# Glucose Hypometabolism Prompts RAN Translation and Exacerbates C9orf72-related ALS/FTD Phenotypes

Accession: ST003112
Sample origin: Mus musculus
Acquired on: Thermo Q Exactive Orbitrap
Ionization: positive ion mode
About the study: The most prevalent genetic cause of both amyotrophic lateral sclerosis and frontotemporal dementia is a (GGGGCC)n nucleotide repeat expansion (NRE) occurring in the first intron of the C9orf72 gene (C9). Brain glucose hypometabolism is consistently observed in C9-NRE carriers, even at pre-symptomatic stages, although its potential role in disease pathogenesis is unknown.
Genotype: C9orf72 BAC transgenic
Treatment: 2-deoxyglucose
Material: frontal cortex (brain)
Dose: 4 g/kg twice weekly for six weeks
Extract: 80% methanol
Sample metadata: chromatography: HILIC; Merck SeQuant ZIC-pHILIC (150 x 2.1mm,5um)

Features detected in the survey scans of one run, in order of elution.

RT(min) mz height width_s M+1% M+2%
11.87 654.082 7.2e4 10 - -
11.87 443.081 6.1e4 15 - -
11.87 132.082 6.0e4 15 - -
11.87 149.059 4.5e4 9 - -
11.89 302.063 3.2e5 16 10 -
11.89 252.072 2.4e5 11 - -
11.89 513.063 1.8e5 10 - -
11.89 319.160 9.9e4 17 - -
11.89 562.094 6.5e4 10 - -
11.89 204.123 4.7e4 293 - -
11.89 132.072 4.7e4 9 - -
11.91 176.066 4.3e5 10 - -
11.91 372.044 2.3e5 11 - -
11.91 274.068 1.8e5 11 - -
11.91 535.045 5.7e4 9 - -
11.93 248.052 3.6e5 9 - -
11.93 116.010 3.1e5 11 - -
11.93 162.123 2.6e5 23 - -
11.93 284.052 1.7e5 13 - -
11.93 195.005 1.5e5 9 - -
11.93 115.039 8.0e4 13 - -
11.93 314.039 7.6e4 11 - -
11.93 133.049 5.8e4 10 - -
11.93 190.047 5.7e4 6 - -
11.95 140.010 3.5e5 11 - -
11.95 202.070 3.4e5 10 - -
11.95 102.091 2.5e5 36 - -
11.95 166.086 1.9e5 41 - -
11.95 98.984 1.4e5 13 - -
11.95 394.026 1.3e5 12 - -
11.95 132.113 1.2e5 38 - -
11.95 226.118 1.1e5 31 - -
11.95 150.076 6.8e4 11 - -
11.95 212.149 6.1e4 44 - -
11.95 282.117 4.8e4 13 - -
11.95 134.081 4.7e4 22 - -
11.95 147.070 4.5e4 36 - -
11.95 177.087 4.3e4 15 - -
11.97 220.081 4.4e5 30 - -
11.97 156.065 7.9e4 24 - -
11.97 238.091 6.6e4 29 - -
11.97 279.100 5.7e4 16 - -
11.97 364.063 4.4e4 11 - -
11.99 261.119 1.3e5 13 - -
11.99 230.102 7.5e4 17 - -
11.99 174.076 5.1e4 36 - -
11.99 241.154 4.0e4 22 - -
12.01 209.020 4.7e5 12 - -
12.01 191.010 3.2e5 12 - -
12.01 253.008 3.0e5 14 - -
12.01 292.113 1.7e5 16 - -
12.01 262.068 1.2e5 13 - -
12.01 227.031 1.2e5 11 - -
12.01 386.060 9.2e4 11 - -
12.01 335.134 9.2e4 27 - -
12.01 346.125 8.4e4 12 - -
12.01 308.071 7.9e4 22 - -
12.01 111.044 7.4e4 18 - -
12.01 244.057 6.5e4 7 - -
12.01 232.036 5.4e4 12 - -
12.01 224.053 4.3e4 6 - -
12.01 226.047 4.1e4 8 - -
12.03 255.064 2.0e5 11 - -
12.03 267.023 1.9e5 13 - -
12.03 269.073 8.3e4 13 - -
12.03 195.002 6.7e4 6 - -
12.03 127.050 5.7e4 361 - -
12.03 330.984 4.4e4 6 - -
12.03 339.055 4.2e4 8 - -
12.03 153.102 3.9e4 23 - -
12.05 120.065 3.7e5 20 - -
12.05 106.050 2.6e5 14 - -
12.05 684.254 2.0e5 22 26 -
12.05 230.042 1.9e5 18 - -
12.05 317.073 1.8e5 12 - -
12.05 250.091 1.7e5 11 - -
12.05 245.056 1.0e5 14 - -
12.05 245.042 6.8e4 24 - -
12.05 701.096 6.2e4 11 - -
12.05 221.084 5.1e4 21 - -
12.05 206.085 4.6e4 8 - -
12.05 319.124 4.2e4 21 - -
12.05 147.082 3.9e4 7 - -
12.07 157.060 2.3e5 14 - -
12.07 187.071 2.2e5 11 - -
12.07 262.139 2.2e5 8 - -
12.07 217.081 1.2e5 17 - -
12.07 122.081 1.2e5 42 - -
12.07 177.052 9.4e4 11 - -
12.07 133.060 9.2e4 18 - -
12.07 297.980 8.9e4 10 - -
12.07 582.059 5.7e4 12 - -
12.07 135.041 5.3e4 12 - -
12.07 82.048 4.8e4 173 - -
12.07 289.078 4.8e4 7 - -
12.07 176.961 4.7e4 12 - -
12.07 260.034 4.4e4 11 - -
12.07 182.081 4.2e4 40 - -
12.07 346.046 4.0e4 7 - -
12.09 276.155 2.8e5 12 - -
12.09 175.071 2.5e5 14 - -
12.09 276.014 1.9e5 11 - -
12.09 182.063 1.2e5 11 - -
12.09 74.023 1.0e5 14 - -
12.09 122.027 1.0e5 19 - -
12.09 395.066 9.9e4 16 - -
12.09 285.120 9.5e4 30 - -
12.09 210.075 9.2e4 11 - -
12.09 254.032 8.4e4 8 - -
12.09 689.209 7.6e4 17 - -
12.09 466.061 7.5e4 11 - -
12.09 241.985 7.1e4 14 - -
12.09 530.068 6.4e4 13 - -
12.09 255.028 5.8e4 16 - -
12.09 156.026 5.6e4 8 - -
12.09 212.031 4.1e4 6 - -
12.11 242.641 5.4e5 22 - -
12.11 304.161 4.8e5 11 10 -
12.11 351.102 4.2e5 11 15 -
12.11 389.048 1.4e5 12 - -
12.11 296.054 1.4e5 14 - -
12.11 176.047 1.4e5 13 - -
12.11 199.034 1.3e5 11 - -
12.11 500.090 1.1e5 12 - -
12.11 193.081 8.6e4 8 - -
12.11 174.127 8.5e4 358 - -
12.11 145.097 7.6e4 48 - -
12.11 257.089 7.4e4 12 - -
12.11 484.275 7.3e4 14 - -
12.11 79.990 7.0e4 12 - -
12.11 185.114 6.6e4 16 - -
12.11 331.075 4.7e4 10 - -
12.13 191.066 4.7e5 20 - -
12.13 564.097 1.8e5 12 - -
12.13 153.065 6.1e4 338 - -
12.13 353.991 5.4e4 6 - -
12.13 257.041 4.8e4 7 - -
12.13 315.049 4.6e4 14 - -
12.15 172.116 2.1e5 22 - -
12.15 342.069 1.9e5 13 - -
12.15 290.134 1.6e5 11 - -
12.15 309.165 8.4e4 18 - -
12.15 389.131 4.6e4 14 - -
12.15 405.198 4.5e4 23 - -
12.15 136.021 4.2e4 338 - -
12.15 181.097 4.1e4 6 - -
12.17 220.019 1.8e5 22 - -
12.17 243.143 1.6e5 20 - -
12.17 212.043 1.3e5 10 - -
12.17 347.024 1.1e5 12 - -
12.17 132.065 6.7e4 95 - -
12.17 213.048 5.7e4 7 - -
12.19 219.097 4.1e5 11 9 -
12.19 205.154 3.9e5 18 11 -
12.19 160.075 3.5e5 27 - -
12.19 221.076 1.7e5 16 - -
12.19 569.054 5.7e4 10 - -
12.19 228.122 4.9e4 77 - -
12.21 198.075 5.0e4 9 - -
12.23 315.079 5.1e5 12 11 -
12.23 177.102 2.5e5 29 - -
12.23 130.097 7.9e4 51 - -
12.23 234.110 6.5e4 12 - -
12.25 335.073 4.4e5 11 11 -
12.25 293.097 3.6e5 13 11 -
12.25 615.153 1.1e5 15 - -
12.25 296.097 6.2e4 48 - -
12.25 357.055 5.3e4 10 - -
12.25 112.112 4.7e4 246 - -
12.27 241.048 3.4e5 15 - -
12.27 266.159 1.8e5 39 - -
12.27 450.017 1.4e5 13 - -
12.27 285.068 6.6e4 11 - -
12.29 205.118 3.9e5 11 - -
12.29 338.075 2.2e5 16 - -
12.29 469.048 8.4e4 12 - -
12.29 290.145 8.4e4 13 - -
12.29 346.039 6.0e4 11 - -
12.33 625.114 3.6e5 14 21 -
12.33 244.092 2.6e5 14 11 -
12.33 228.145 5.7e4 27 - -
12.33 524.101 5.2e4 7 - -
12.35 117.102 1.7e5 23 - -
12.35 630.069 1.2e5 12 - -
12.35 237.107 1.0e5 16 - -
12.35 140.037 7.9e4 12 - -
12.37 490.072 7.5e4 11 - -
12.37 620.098 7.2e4 15 - -
12.37 422.035 6.6e4 24 - -
12.37 427.030 4.5e4 7 - -
12.39 697.099 1.2e5 7 - -
12.39 273.147 8.6e4 9 - -
12.39 233.041 5.4e4 11 - -
12.42 371.035 3.7e5 10 10 -
12.42 323.108 1.6e5 12 - -
12.44 249.053 8.5e4 12 - -
12.44 579.072 7.1e4 9 - -
12.44 706.064 6.7e4 9 - -
12.44 255.064 6.5e4 11 - -
12.44 212.084 5.3e4 22 - -
12.46 447.030 1.8e5 9 - -
12.46 188.055 6.8e4 7 - -
12.46 260.010 6.2e4 29 - -
12.46 212.105 4.4e4 14 - -
12.48 144.065 3.5e5 11 7 -
12.48 168.065 2.2e5 12 10 -
12.48 176.961 6.0e4 16 - -
12.50 218.984 8.0e4 24 - -
12.50 316.960 6.5e4 16 - -
12.50 373.910 6.0e4 15 - -
12.52 213.015 5.2e5 13 - -
12.52 231.026 4.8e5 12 6 -
12.52 487.115 3.4e5 15 19 10
12.52 416.859 3.3e5 15 - -
12.52 253.008 2.6e5 16 - -
12.52 433.886 2.2e5 18 - -
12.52 254.042 1.6e5 13 - -
12.52 400.899 7.0e4 10 - -
12.52 98.984 6.8e4 14 - -
12.52 279.004 5.3e4 29 - -
12.52 430.861 4.5e4 18 - -
12.54 97.028 2.3e5 13 - -
12.54 336.893 2.1e5 19 - -
12.54 194.048 1.6e5 46 - -
12.54 140.010 1.6e5 14 - -
12.54 112.050 1.3e5 29 - -
12.54 292.078 1.2e5 14 - -
12.54 353.920 9.2e4 23 - -
12.54 256.927 7.1e4 13 - -
12.54 196.961 6.9e4 13 - -
12.54 147.983 5.1e4 45 - -
12.54 450.925 4.9e4 14 - -
12.56 116.010 9.9e4 15 - -
12.56 304.078 5.2e4 13 - -
12.56 262.139 4.8e4 13 - -
12.58 287.063 5.1e4 15 - -
12.64 438.841 1.7e5 23 - -
12.64 260.052 6.5e4 15 - -
12.64 263.052 4.6e4 11 - -
12.67 291.129 4.5e5 11 12 -
12.67 191.066 1.4e5 14 - -
12.71 255.097 4.6e5 41 12 -
12.71 192.032 4.0e5 15 6 -
12.71 243.026 3.7e5 19 - -
12.71 278.063 2.0e5 20 - -
12.71 109.028 8.4e4 13 - -
12.71 146.027 5.3e4 18 - -
12.71 446.105 4.1e4 10 - -
12.73 185.128 5.6e4 28 - -
12.73 207.005 4.4e4 11 - -
12.75 283.018 1.3e5 18 - -
12.77 286.068 6.9e4 10 - -
12.77 240.924 5.6e4 43 - -
12.79 562.153 1.5e5 15 - -
12.79 206.065 1.2e5 32 - -
12.79 404.094 4.6e4 12 - -
12.81 261.036 4.4e5 13 7 -
12.81 369.248 8.8e4 22 20 -
12.81 358.875 6.8e4 36 - -
12.81 323.090 5.0e4 17 - -
12.81 484.115 4.8e4 13 - -
12.86 304.174 4.4e4 322 - -
12.88 263.087 6.1e4 19 - -
12.88 375.223 4.9e4 13 - -
12.90 219.005 3.7e5 12 9 -
12.90 237.015 2.5e5 12 8 -
12.90 308.074 2.0e5 12 - -
12.90 313.028 1.7e5 12 - -
12.90 179.128 1.2e5 22 - -
12.90 290.063 1.2e5 12 - -
12.90 188.115 1.1e5 13 - -
12.90 408.221 6.6e4 21 55 -
12.90 322.105 4.1e4 22 - -
12.90 255.026 4.1e4 13 - -
12.90 348.139 4.0e4 10 - -
12.92 316.078 4.2e5 13 10 -
12.92 291.047 1.5e5 13 - -
12.92 358.252 4.2e4 18 - -
12.94 303.047 1.7e5 14 - -
12.94 243.073 1.0e5 36 - -
12.94 76.076 4.7e4 40 - -
12.97 74.096 5.0e5 172 - -
12.97 212.086 5.2e4 23 - -
12.97 212.105 5.0e4 26 - -
12.99 357.248 2.3e5 21 - -
12.99 186.123 8.2e4 328 - -
12.99 321.057 7.4e4 13 - -
13.03 449.076 1.2e5 12 16 -
13.07 373.243 7.1e4 22 - -
13.07 161.128 5.0e4 23 - -
13.09 309.165 7.6e4 20 - -
13.09 305.079 6.7e4 22 - -
13.12 273.047 1.2e5 20 - -
13.20 472.250 8.4e4 18 61 -
13.20 346.123 6.3e4 11 - -
13.20 402.020 4.1e4 12 - -
13.22 522.007 4.1e4 11 - -
13.24 386.046 5.3e5 12 11 -
13.24 727.121 1.5e5 10 29 -
13.24 405.160 1.0e5 11 - -
13.24 190.156 8.5e4 14 - -
13.24 144.138 7.5e4 284 - -
13.24 442.041 5.8e4 11 - -
13.24 519.178 4.9e4 32 - -
13.24 422.104 4.3e4 12 - -
13.24 130.122 4.2e4 337 - -
13.24 749.103 4.1e4 7 - -
13.24 247.093 3.9e4 36 - -
13.26 212.105 5.5e4 15 - -
13.26 329.073 4.7e4 11 - -
13.28 323.090 1.2e5 14 - -
13.28 366.095 9.7e4 10 - -
13.28 214.098 6.7e4 47 - -
13.28 417.160 4.5e4 10 - -
13.28 213.094 4.5e4 79 - -
13.30 262.050 5.8e4 18 - -
13.30 291.118 5.7e4 14 - -
13.30 178.992 4.0e4 15 - -
13.32 243.026 2.5e5 12 - -
13.32 225.015 2.0e5 11 - -
13.32 127.039 1.4e5 14 - -
13.32 140.010 7.1e4 20 - -
13.32 624.093 6.5e4 10 - -
13.32 284.052 4.5e4 10 - -
13.34 405.008 3.2e5 14 12 -
13.34 334.123 7.9e4 13 - -
13.34 207.005 5.1e4 10 - -
13.37 120.102 2.6e5 220 - -
13.37 191.066 8.6e4 11 - -
13.37 189.152 4.5e4 9 - -
13.39 359.084 3.0e5 10 8 -
13.39 422.035 2.9e5 15 12 -
13.39 283.018 2.0e5 16 - -
13.39 538.082 9.4e4 13 - -
13.39 589.043 9.3e4 14 - -
13.39 170.092 6.5e4 164 - -
13.39 202.107 3.9e4 322 - -
13.45 194.117 2.0e5 425 - -
13.47 248.087 7.4e4 10 - -
13.47 302.062 7.1e4 18 - -
13.47 214.070 5.4e4 13 - -
13.49 278.099 1.0e5 14 - -
13.51 277.115 1.5e5 13 - -
13.56 329.004 2.1e5 432 - -
13.56 488.189 1.7e5 13 26 -
13.56 260.076 1.2e5 10 - -
13.56 315.058 4.5e4 10 - -
13.56 234.133 4.4e4 321 - -
13.58 321.066 4.7e4 11 - -
13.58 242.161 4.2e4 19 - -
13.60 320.108 4.6e4 13 - -
13.73 263.087 4.0e5 12 9 -
13.75 307.082 4.1e5 14 30 -
13.75 230.124 1.1e5 36 - -
13.75 375.113 9.5e4 13 - -
13.79 635.139 1.7e5 16 26 12
13.79 176.037 1.4e5 16 - -
13.79 188.139 4.8e4 20 - -
13.83 212.105 4.3e4 13 - -
13.83 315.157 4.0e4 16 - -
13.86 249.071 1.7e5 12 - -
13.86 274.013 1.1e5 17 - -
13.86 164.143 5.4e4 349 - -
13.86 306.092 4.3e4 14 - -
13.86 270.147 4.0e4 50 - -
13.92 214.129 6.4e4 27 - -
13.94 149.059 5.8e4 121 - -
13.94 508.002 5.0e4 46 - -
13.97 509.153 7.5e4 18 26 -
13.97 183.974 5.9e4 48 - -
13.99 142.948 1.2e5 50 - -
14.01 164.930 4.0e4 40 - -
14.07 193.143 1.4e5 428 - -
14.07 203.150 1.3e5 20 - -
14.07 131.081 9.7e4 330 - -
14.10 238.037 4.9e5 11 8 5
14.10 145.108 2.6e5 13 - -
14.12 115.086 2.2e5 34 - -
14.16 590.087 7.8e4 14 - -
14.16 324.092 4.7e4 14 - -
14.18 444.030 5.8e4 15 - -
14.20 437.186 4.7e4 16 - -
14.22 336.139 4.4e5 14 11 -
14.22 195.122 2.3e5 92 12 -
14.22 447.038 6.1e4 21 - -
14.22 123.594 5.4e4 19 - -
14.22 180.101 4.0e4 324 - -
14.24 155.117 7.7e4 302 - -
14.24 88.039 4.6e4 6 - -
14.26 305.111 1.3e5 12 - -
14.26 350.155 1.1e5 17 - -
14.26 305.120 8.9e4 11 - -
14.26 612.179 8.4e4 14 - -
14.26 228.195 7.5e4 280 - -
14.26 131.053 6.0e4 14 - -
14.26 327.099 5.5e4 12 - -
14.26 154.049 4.1e4 56 - -
14.26 581.192 3.9e4 6 - -
14.28 70.129 3.6e5 10 - -
14.28 626.213 3.5e5 9 31 -
